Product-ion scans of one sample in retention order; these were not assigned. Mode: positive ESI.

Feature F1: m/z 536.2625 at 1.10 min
strong (>30%): 519.2408 536.2675
medium (5-30%): 105.0710 133.0633 279.1320 281.0547 399.1846
weak (<5%): 374.9381 413.1709 494.2716

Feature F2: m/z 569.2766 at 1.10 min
strong (>30%): 184.0734
medium (5-30%): 185.0752 551.3325
weak (<5%): 86.0965 124.9992 478.3536 569.2819

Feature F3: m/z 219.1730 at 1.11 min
strong (>30%): 98.9755 159.0319 219.1731
medium (5-30%): 54.9881 158.9971 189.1249
weak (<5%): 133.1069 149.0974 159.0795 189.1355

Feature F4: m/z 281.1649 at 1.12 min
strong (>30%): 149.0244 150.0260 151.0288 281.1640
medium (5-30%): 57.0724 98.9761 121.0286 206.0911 207.0925 221.0589

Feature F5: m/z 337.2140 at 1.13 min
strong (>30%): 59.0626 337.2165
medium (5-30%): 216.9495 279.0936
weak (<5%): 182.1683 204.1428 236.1376 254.1595 276.9695 277.2080

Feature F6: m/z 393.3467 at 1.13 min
strong (>30%): 376.2596
medium (5-30%): 393.3491
weak (<5%): 123.1157 209.1251 292.2061 293.1867 302.1878 320.2585 358.2417 375.0598

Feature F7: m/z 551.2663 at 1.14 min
strong (>30%): 551.2709
medium (5-30%): 59.0637 119.0855 400.1845 413.3383
weak (<5%): 119.0501 335.1391 413.3116 491.3042 549.5175

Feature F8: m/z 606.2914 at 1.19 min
strong (>30%): 606.2958
medium (5-30%): 88.1140 367.1953 547.2272 550.2640
weak (<5%): 104.1036 509.4052 526.4172 526.4340 550.2394

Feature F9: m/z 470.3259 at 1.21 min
strong (>30%): 470.3258
medium (5-30%): 88.1156 411.2623
weak (<5%): 100.1109 147.1205 453.2323 453.3735

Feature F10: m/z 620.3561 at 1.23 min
strong (>30%): 540.4465 620.3609
medium (5-30%): 88.1127 227.1227 523.4117
weak (<5%): 102.1258 133.0842 415.2390 523.4612 603.3849

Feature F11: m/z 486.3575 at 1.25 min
strong (>30%): 88.1134 486.3585
medium (5-30%): 100.1125 235.0997 387.1743 399.2510
weak (<5%): 83.0916 105.0716 403.2172 469.1843

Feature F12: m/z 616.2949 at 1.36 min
strong (>30%): 616.2960
medium (5-30%): 88.1125 433.2833 557.1556 557.1710
weak (<5%): 391.8540 498.1742 535.0867 556.3006 599.2740

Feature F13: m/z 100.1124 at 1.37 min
strong (>30%): 55.0573 83.0879 100.1145
weak (<5%): 53.0424 58.0673

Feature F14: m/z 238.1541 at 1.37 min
strong (>30%): 88.1148 238.1561
medium (5-30%): 84.0827 137.0338 137.0652 155.0875 196.1057 196.1421 221.1030 221.1353

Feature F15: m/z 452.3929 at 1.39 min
strong (>30%): 88.1126 133.0850 239.1516 371.3074 435.3175 435.3623
medium (5-30%): 100.1185 280.2663 393.2549 417.3363

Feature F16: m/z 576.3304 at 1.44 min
strong (>30%): 576.3305
medium (5-30%): 88.1124 479.3926 496.4205
weak (<5%): 283.1749 435.3152 472.1407 518.3256 559.3723 574.4921

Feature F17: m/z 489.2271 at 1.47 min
strong (>30%): 489.2256
medium (5-30%): 105.0698 119.0457 249.1094 429.2452
weak (<5%): 128.0676 472.3479

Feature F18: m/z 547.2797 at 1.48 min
strong (>30%): 530.3759 547.2797
medium (5-30%): 59.0630 184.0701 247.2058 291.2325 292.2326 403.2319 404.2275 450.3961

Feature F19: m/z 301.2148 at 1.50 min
strong (>30%): 180.9779 301.2164
medium (5-30%): 81.0731 88.1114 119.0918 191.1435 214.1528 241.0324 284.1832 284.2053

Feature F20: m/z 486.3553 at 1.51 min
strong (>30%): 486.3511
medium (5-30%): 88.1140 399.2432 441.3204
weak (<5%): 100.1127 100.1189 121.0641 131.0228 315.1781 391.3225

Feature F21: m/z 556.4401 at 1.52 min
strong (>30%): 415.2862 556.4395
medium (5-30%): 133.0870 371.2262 539.4083
weak (<5%): 89.0619 177.1125 221.1506 498.3294 539.4427

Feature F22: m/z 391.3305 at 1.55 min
strong (>30%): 149.0235 391.3311
medium (5-30%): 167.0340 279.1585 318.2426
weak (<5%): 71.0870 113.1334 121.0271 123.1180 261.1482

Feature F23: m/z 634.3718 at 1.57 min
strong (>30%): 554.4658 634.3696
medium (5-30%): 88.1135 291.2343 537.4384 537.4970 554.4307 617.4002 617.4243
weak (<5%): 184.0727

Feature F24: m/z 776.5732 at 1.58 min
strong (>30%): 776.5712
medium (5-30%): 591.3563 718.4153 759.5444
weak (<5%): 133.0853 301.2792 309.1852 591.4272 717.4107 758.4232

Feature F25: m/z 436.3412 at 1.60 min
strong (>30%): 436.3354
medium (5-30%): 149.0249 337.1948 367.1926 367.2112 376.1862 391.2870 419.3154
weak (<5%): 88.1099 102.1265

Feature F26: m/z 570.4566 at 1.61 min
strong (>30%): 570.4568
medium (5-30%): 510.2077 553.4288
weak (<5%): 133.0851 177.1108 184.0723 271.2608 367.1921 371.2219 510.1406

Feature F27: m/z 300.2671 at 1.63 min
strong (>30%): 283.1780 283.2602 300.2689
medium (5-30%): 88.1147 100.1119 180.9747 247.2380 265.2549 282.2728 283.1935

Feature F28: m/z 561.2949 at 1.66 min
strong (>30%): 561.2973
medium (5-30%): 59.0624 501.1848 544.3834
weak (<5%): 367.1999 404.2308 423.0894 501.1298 501.2218 502.2524

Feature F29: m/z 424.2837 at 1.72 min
strong (>30%): 407.3378
medium (5-30%): 89.0606 133.0853 155.0120 239.1483 407.2543 424.2816
weak (<5%): 177.1102 257.2477 325.2807

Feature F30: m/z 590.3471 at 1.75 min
strong (>30%): 590.3494
medium (5-30%): 88.1121 493.4113 510.4330 531.2360
weak (<5%): 133.0854 508.1759 528.1130 572.3182 573.4108

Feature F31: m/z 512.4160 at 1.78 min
strong (>30%): 512.4138
medium (5-30%): 133.0848 184.0725 185.0761 186.0771 327.2025 495.3866
weak (<5%): 89.0596 177.1115 494.3478

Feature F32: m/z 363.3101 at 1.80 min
strong (>30%): 363.3071
medium (5-30%): 59.0637 195.1295 198.9739 241.0318 242.9873 242.9966 251.0461 303.2393 304.2060

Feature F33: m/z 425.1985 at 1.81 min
strong (>30%): 408.3405 425.1987
medium (5-30%): 239.1470 240.1497
weak (<5%): 133.0862 134.0855 305.2162 343.1869 365.1664 407.3370

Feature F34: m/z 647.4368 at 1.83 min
strong (>30%): 343.1938
medium (5-30%): 184.0771 484.3635 484.3834 517.2021 543.1716 587.1496 587.2701 612.3642 612.4207

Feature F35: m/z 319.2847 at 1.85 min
strong (>30%): 59.0634 89.0632 110.9732 151.0937 181.0579 214.9526 240.9827 240.9953 258.9646 302.1635

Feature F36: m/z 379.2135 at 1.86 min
strong (>30%): 319.1949
medium (5-30%): 214.9541 258.9635 379.2109
weak (<5%): 154.9348 196.9436 256.9662 256.9990 280.0989 292.1874

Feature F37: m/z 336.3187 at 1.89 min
strong (>30%): 319.2837 336.3192
medium (5-30%): 88.1143 89.0612 133.0865 151.0964 301.2891
weak (<5%): 57.0719 85.1030 257.2468

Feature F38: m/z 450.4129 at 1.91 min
strong (>30%): 88.1139 450.4141
medium (5-30%): 59.0622 59.0687 149.0241 197.1228 288.9177 319.1884 392.1882 433.2076

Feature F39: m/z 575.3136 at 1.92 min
strong (>30%): 575.3123
medium (5-30%): 59.0634
weak (<5%): 88.1122 471.2333 473.2607 515.1340 515.1958 517.3708 532.3358 573.4910

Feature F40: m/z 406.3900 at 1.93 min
strong (>30%): 88.1134
medium (5-30%): 59.0653 83.0903 223.0627 307.1546 315.2539 332.2560 333.2671 389.2459 389.3350

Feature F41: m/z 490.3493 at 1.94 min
strong (>30%): 100.1135 455.3406 490.3446
medium (5-30%): 59.0632 83.0888 88.1119 313.2723 387.2047 430.1656 473.3444

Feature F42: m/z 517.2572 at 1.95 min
strong (>30%): 458.2934 517.2561
medium (5-30%): 86.0999 104.1121 119.0858 328.2973 414.2718 420.3837 456.9384 457.2826

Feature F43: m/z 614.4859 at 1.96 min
strong (>30%): 614.4832
medium (5-30%): 415.2512 451.2182 473.2669 532.3372 597.4581
weak (<5%): 133.0854 177.1092 184.0728 554.3098

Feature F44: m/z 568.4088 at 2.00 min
strong (>30%): 510.3553
medium (5-30%): 184.0731 492.3429 568.4059
weak (<5%): 104.1071

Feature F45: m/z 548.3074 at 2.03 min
strong (>30%): 548.3127
medium (5-30%): 489.2406 531.2736
weak (<5%): 104.1087 119.0886 162.9446 184.0710 313.2386 433.2021 492.2797

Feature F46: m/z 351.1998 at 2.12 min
strong (>30%): 310.1705
medium (5-30%): 84.0828 127.0857 161.0620 197.1321 250.1220 268.1479 297.9161 309.1898 333.9477

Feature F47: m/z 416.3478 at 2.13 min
strong (>30%): 295.1943 296.1980
medium (5-30%): 356.2184 416.3527
weak (<5%): 88.1130 314.2086 355.2159 355.2398 356.2590 399.2512

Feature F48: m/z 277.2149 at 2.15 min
strong (>30%): 277.2158
medium (5-30%): 98.9764 119.0894 157.0173 217.0816 235.1950
weak (<5%): 152.0450 157.0319 159.0300 236.1463

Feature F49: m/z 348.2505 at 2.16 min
strong (>30%): 348.2520
medium (5-30%): 98.9845 119.0870 174.9923 176.9902 252.9962 254.9955 313.2674 330.9996
weak (<5%): 331.0214

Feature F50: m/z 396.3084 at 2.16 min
strong (>30%): 295.1952
medium (5-30%): 336.2254 355.2160
weak (<5%): 269.2279 287.2371 313.2057 379.2850

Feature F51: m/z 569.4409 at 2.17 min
strong (>30%): 184.0728 468.1619 511.3591
medium (5-30%): 295.2000 313.1777 449.2603 451.1451 510.3418 510.3624 551.4227

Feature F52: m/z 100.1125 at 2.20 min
strong (>30%): 55.0572 83.0873 100.1137
medium (5-30%): 53.0431
weak (<5%): 58.0686 59.0707

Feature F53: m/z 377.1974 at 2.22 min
strong (>30%): 295.1944 377.2003
medium (5-30%): 256.9644 336.2231
weak (<5%): 154.9302 299.1881 304.9117 317.1900 335.1780 340.7629

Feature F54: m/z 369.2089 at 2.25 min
strong (>30%): 59.0620 197.1281 268.1263 295.1970 309.1759 310.1684 310.1868 327.0777 335.3015 352.3224

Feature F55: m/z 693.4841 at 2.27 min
strong (>30%): 573.4153 633.4294
medium (5-30%): 377.1985 649.4347 651.4376
weak (<5%): 437.2127 505.3520 573.2560 591.4080 635.4335

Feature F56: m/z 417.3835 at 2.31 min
strong (>30%): 417.3786
weak (<5%): 59.0633 88.1115 89.1186 284.2679 295.1949 297.2015 297.2840 339.2458 400.2456

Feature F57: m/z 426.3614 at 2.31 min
strong (>30%): 426.3573
medium (5-30%): 88.1133 100.1129 367.2834
weak (<5%): 85.0305 241.1503 283.2598 288.9284 325.2840 391.3540

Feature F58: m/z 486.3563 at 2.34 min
strong (>30%): 88.1138 486.3502
medium (5-30%): 325.3210 383.0943 426.0152
weak (<5%): 60.0856 87.0418 100.1165 338.9622

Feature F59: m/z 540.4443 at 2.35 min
strong (>30%): 540.4473
medium (5-30%): 327.1993 480.1997 523.4175
weak (<5%): 89.0611 133.0817 133.0889 372.9644 435.3574 479.2002

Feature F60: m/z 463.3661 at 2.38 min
strong (>30%): 403.2141 463.3669
medium (5-30%): 88.1130 403.2504
weak (<5%): 59.0627 342.0247 428.3074 430.0940 445.1814 446.1201

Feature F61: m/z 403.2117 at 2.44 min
strong (>30%): 403.2130
medium (5-30%): 343.1891 345.1929
weak (<5%): 59.0657 151.0895 260.9553 282.9906 321.2179 386.1992 386.2949

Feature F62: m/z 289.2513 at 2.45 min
strong (>30%): 289.2520
medium (5-30%): 189.1259 205.1616 219.1778 231.1804 259.2061
weak (<5%): 149.0958 216.1462 254.2193 271.2167

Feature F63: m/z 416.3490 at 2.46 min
strong (>30%): 88.1134 297.2780 416.3516
medium (5-30%): 59.0642 299.1476 299.1680 399.2458 399.3214 399.3412
weak (<5%): 399.2706

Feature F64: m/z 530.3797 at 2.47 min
strong (>30%): 471.3042 530.3763
medium (5-30%): 471.3471
weak (<5%): 86.0977 88.1117 132.1407 161.0160

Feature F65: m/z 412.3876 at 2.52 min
strong (>30%): 88.1133 100.1125 412.3895
medium (5-30%): 59.0633 325.2888 371.2231 376.3186 395.2632
weak (<5%): 102.1292 367.1906

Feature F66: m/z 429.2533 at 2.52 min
strong (>30%): 85.0301 295.1951 370.3040 429.2512
medium (5-30%): 88.1135 102.1277 310.2837 369.2303 383.3258 412.1729

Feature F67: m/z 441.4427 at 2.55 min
strong (>30%): 88.1147 321.2056 441.4408
medium (5-30%): 321.2259 354.1933 381.2430 381.2609 383.2981 383.3210
weak (<5%): 214.9955

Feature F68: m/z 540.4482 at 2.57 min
strong (>30%): 540.4449
medium (5-30%): 89.0621 133.0847 327.1955 480.2286 523.4200
weak (<5%): 88.1114 177.1110 285.2624 441.3385

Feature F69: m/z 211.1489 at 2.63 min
strong (>30%): 211.1475
medium (5-30%): 82.0625 88.1153 127.0610 141.0781 149.0565 152.0895 155.0835 169.1044 183.1216

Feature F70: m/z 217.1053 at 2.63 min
strong (>30%): 217.1052
medium (5-30%): 98.9760 155.0716 157.0137 158.0123 180.9787 200.1335
weak (<5%): 119.0913 156.9297 157.0447

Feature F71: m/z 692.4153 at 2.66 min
strong (>30%): 675.3688 675.3978 692.4202
medium (5-30%): 119.0866 545.2432 563.3009 577.5312 619.3495 675.4679
weak (<5%): 563.2529

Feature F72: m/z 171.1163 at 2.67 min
strong (>30%): 72.0430 84.0777 155.0874 156.0921
medium (5-30%): 58.0677 83.0826 88.0790 128.0588 129.0975 141.0780

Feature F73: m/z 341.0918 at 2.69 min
strong (>30%): 341.0932
medium (5-30%): 88.1129 152.0588
weak (<5%): 59.0664 165.0683 211.0936 228.0956 247.0509 296.9619 324.2668

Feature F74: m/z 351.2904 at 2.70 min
strong (>30%): 291.2326 351.2910
medium (5-30%): 333.2852
weak (<5%): 88.1108 222.1724 250.1178 268.1289 288.8926 291.1026 291.1857

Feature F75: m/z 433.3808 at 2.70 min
strong (>30%): 433.3793
medium (5-30%): 360.2893
weak (<5%): 88.1134 102.1282 123.1187 294.2397 296.2068 332.2978 372.9728 397.3186

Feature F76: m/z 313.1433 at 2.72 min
strong (>30%): 91.0550 149.0240 205.0862 313.1434
medium (5-30%): 296.1945
weak (<5%): 88.1119 121.0245 239.0674 253.0286 255.1885

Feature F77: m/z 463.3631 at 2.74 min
strong (>30%): 463.3622
medium (5-30%): 88.1124 342.0219 403.2603 430.0868 446.1107
weak (<5%): 296.9944 341.0160 380.2373 390.3383

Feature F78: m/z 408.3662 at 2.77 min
strong (>30%): 149.0226 391.2836 391.3384
medium (5-30%): 71.0880 167.0320 195.1227 250.1738 279.1617 348.2343 408.3645

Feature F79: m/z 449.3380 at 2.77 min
strong (>30%): 59.0634 449.3388
medium (5-30%): 329.0086
weak (<5%): 102.1238 123.1114 266.9265 328.9907 362.2237 368.3382 389.1013

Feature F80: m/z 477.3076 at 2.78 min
strong (>30%): 477.3069
medium (5-30%): 59.0613 59.0659 102.1306 351.2138 377.2574 394.2199
weak (<5%): 416.9704 416.9920 417.0424

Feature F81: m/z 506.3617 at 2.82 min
strong (>30%): 88.1135 506.3597
medium (5-30%): 102.1320 184.0773 471.2384 489.3699
weak (<5%): 100.1121 184.0658 200.9330 423.1933

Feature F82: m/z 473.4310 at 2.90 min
strong (>30%): 88.1133 473.4296
medium (5-30%): 413.2668
weak (<5%): 88.0774 316.1860 430.2934 437.2521 471.8143

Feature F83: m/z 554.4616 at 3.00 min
strong (>30%): 223.0625 355.0701 371.1013 554.4664
medium (5-30%): 207.0344 266.9993 281.0496 341.0156 537.1498 537.4369

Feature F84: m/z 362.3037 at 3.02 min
strong (>30%): 327.2895 345.2990
medium (5-30%): 253.2514
weak (<5%): 57.0723 71.0874 95.0857 97.0994 137.1348 271.2622 283.2640

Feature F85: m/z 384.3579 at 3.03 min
strong (>30%): 59.0632 324.2285 384.3581
medium (5-30%): 88.1158 102.1311 255.1225 323.2286 366.2746 367.2672 367.3586

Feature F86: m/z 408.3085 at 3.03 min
strong (>30%): 221.1745 250.1778 408.3088
medium (5-30%): 81.0188 149.0226 206.1490 266.1727 362.3044 391.2862 406.2933

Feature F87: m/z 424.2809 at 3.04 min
strong (>30%): 323.2253 424.2761
medium (5-30%): 133.0873 237.1486 239.1470 266.1508 325.2748 383.2451 407.3307 407.3487

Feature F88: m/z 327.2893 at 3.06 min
strong (>30%): 88.0776 98.9848 174.9931 251.0017
medium (5-30%): 57.0731 88.1137 152.0616 215.0235 233.0347 251.0508

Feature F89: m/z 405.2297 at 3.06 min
strong (>30%): 323.2271
medium (5-30%): 123.0368 179.1438 241.0257 245.1927 284.9115 345.0707 345.1783 363.2264 387.3362

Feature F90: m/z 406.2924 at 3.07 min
strong (>30%): 283.2639 406.2958
medium (5-30%): 100.1143 266.1694 297.0884 319.2217 323.1347 324.2373 346.2227 389.3351

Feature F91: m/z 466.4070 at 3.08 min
strong (>30%): 406.2314 449.3827 466.4089
medium (5-30%): 89.0613 133.0842 239.1502 323.2229 405.2278 431.2639 449.2897

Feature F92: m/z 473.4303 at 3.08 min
strong (>30%): 88.1134 473.4292
medium (5-30%): 413.2663 438.3245
weak (<5%): 88.0781 316.1852 413.2071 413.2915 415.2696 420.2227

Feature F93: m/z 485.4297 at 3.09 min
strong (>30%): 100.1136 323.2265 324.2308 485.4306
medium (5-30%): 307.2490 365.2574 384.2562 425.2594 425.3117 427.2872

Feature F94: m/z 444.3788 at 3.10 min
strong (>30%): 323.2254 324.2299 444.3813
medium (5-30%): 59.0632 100.1126 309.2090 310.2153 384.2512 426.3763 427.3041

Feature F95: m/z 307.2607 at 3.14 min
strong (>30%): 88.1100 187.0258 265.1792
medium (5-30%): 109.0983 178.1007 179.1009 224.1280 237.1700 247.0466 271.2596

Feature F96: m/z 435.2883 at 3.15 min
strong (>30%): 435.2923
medium (5-30%): 109.0029 127.0148 165.0279 354.3214 354.3288 373.2844 400.3320 418.3560
weak (<5%): 165.0406

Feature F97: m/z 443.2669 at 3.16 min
strong (>30%): 323.2258
medium (5-30%): 309.2101 383.2479 383.2827 425.3723
weak (<5%): 256.2664 324.2275 341.2361

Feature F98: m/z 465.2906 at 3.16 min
strong (>30%): 323.2274 405.2292
medium (5-30%): 364.2531 383.2464 396.3841 418.3528 418.3705 430.2624
weak (<5%): 423.2248 448.2712

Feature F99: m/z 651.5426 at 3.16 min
strong (>30%): 367.2795 651.5403
medium (5-30%): 293.2339 307.2492 399.2924 591.5157 609.5449 633.5181
weak (<5%): 261.1119 307.1128

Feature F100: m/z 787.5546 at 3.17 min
strong (>30%): 443.2621 787.5569
medium (5-30%): 309.2079 383.2462 667.5155 727.5395
weak (<5%): 367.2827 401.2534 607.4982 635.4959

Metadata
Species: Mus musculus
Sample: material: retina; genotype: db/m; health: control; enos background: +/+
Project: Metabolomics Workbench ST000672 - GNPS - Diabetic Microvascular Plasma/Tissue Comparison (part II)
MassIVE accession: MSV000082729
